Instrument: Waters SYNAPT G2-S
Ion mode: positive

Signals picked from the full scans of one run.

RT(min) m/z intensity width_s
0.37 173.079 5.3e2 28
0.62 125.072 2.0e3 32
0.77 349.110 1.6e3 12
0.77 332.094 1.2e3 24
0.77 453.125 1.1e3 17
0.77 129.066 1.1e3 12
0.85 164.071 2.3e3 13
0.85 276.144 2.0e3 13
0.85 394.905 1.9e3 17
0.85 314.084 1.8e3 20
0.85 248.113 1.3e3 17
0.85 271.105 1.2e3 20
0.85 258.980 1.1e3 24
0.85 255.094 8.4e2 29
0.91 180.000 2.1e3 17
0.91 356.947 2.0e3 17
0.91 167.057 1.6e3 12
0.91 347.977 1.4e3 25
0.91 481.936 1.3e3 17
0.91 346.125 1.3e3 17
0.91 425.014 1.1e3 17
0.91 291.014 8.9e2 12
0.91 245.079 6.6e2 32
0.91 436.187 5.2e2 15
0.98 184.098 2.0e3 16
0.98 406.169 1.9e3 20
0.98 222.074 1.8e3 12
0.98 172.097 1.7e3 29
0.98 124.992 1.7e3 20
0.98 110.035 1.5e3 15
0.98 199.108 1.3e3 20
0.98 225.098 1.3e3 20
0.98 186.992 1.2e3 15
0.98 360.028 1.1e3 20
0.98 313.083 8.6e2 15
0.98 169.061 8.5e2 33
0.98 223.938 7.1e2 32
0.98 145.966 6.2e2 23
0.98 171.150 5.4e2 48
0.98 322.036 5.2e2 28
0.98 345.078 4.5e2 25
1.04 168.065 2.4e3 16
1.04 273.976 2.1e3 16
1.04 123.056 1.9e3 28
1.04 245.098 1.7e3 16
1.04 181.098 1.4e3 23
1.04 127.039 9.7e2 25
1.04 322.076 9.3e2 12
1.04 238.094 9.0e2 12
1.04 375.185 9.0e2 28
1.04 227.139 8.1e2 15
1.04 275.124 7.4e2 16
1.04 218.988 7.3e2 32
1.04 270.094 4.6e2 15
1.04 126.971 4.5e2 35
1.04 155.951 4.1e2 20
1.10 270.109 2.4e3 15
1.10 231.085 2.2e3 15
1.10 167.032 2.1e3 15
1.10 253.116 1.9e3 16
1.10 143.034 1.5e3 15
1.10 267.078 1.2e3 20
1.10 224.103 1.1e3 28
1.10 173.961 9.6e2 28
1.10 213.124 9.0e2 15
1.10 261.055 7.8e2 33
1.10 146.028 5.6e2 32
1.10 188.056 3.5e2 20
1.18 198.074 1.6e3 15
1.18 194.118 1.0e3 16
1.18 229.031 8.5e2 15
1.18 142.099 7.4e2 16
1.18 243.043 7.3e2 45
1.18 230.047 6.5e2 48
1.18 152.986 4.7e2 25
1.18 411.073 4.4e2 25
1.24 136.932 2.4e3 45
1.24 186.056 2.2e3 25
1.24 140.082 1.9e3 25
1.24 256.080 9.4e2 12
1.24 443.189 8.8e2 32
1.24 197.079 5.4e2 16
1.24 289.033 4.7e2 25
1.24 527.570 4.4e2 16
1.32 209.129 2.0e3 16
1.32 185.043 1.6e3 13
1.32 196.097 1.5e3 13
1.32 144.993 7.8e2 36
1.32 294.106 7.0e2 32
1.32 198.088 4.6e2 16
1.32 114.971 3.4e2 28
1.37 108.045 2.2e3 16
1.37 110.061 1.8e3 20
1.37 185.092 1.7e3 16
1.37 273.059 1.5e3 20
1.37 199.058 1.1e3 32
1.37 135.043 6.9e2 25
1.37 164.931 4.6e2 16
1.37 287.056 3.2e2 23
1.45 244.062 1.7e3 28
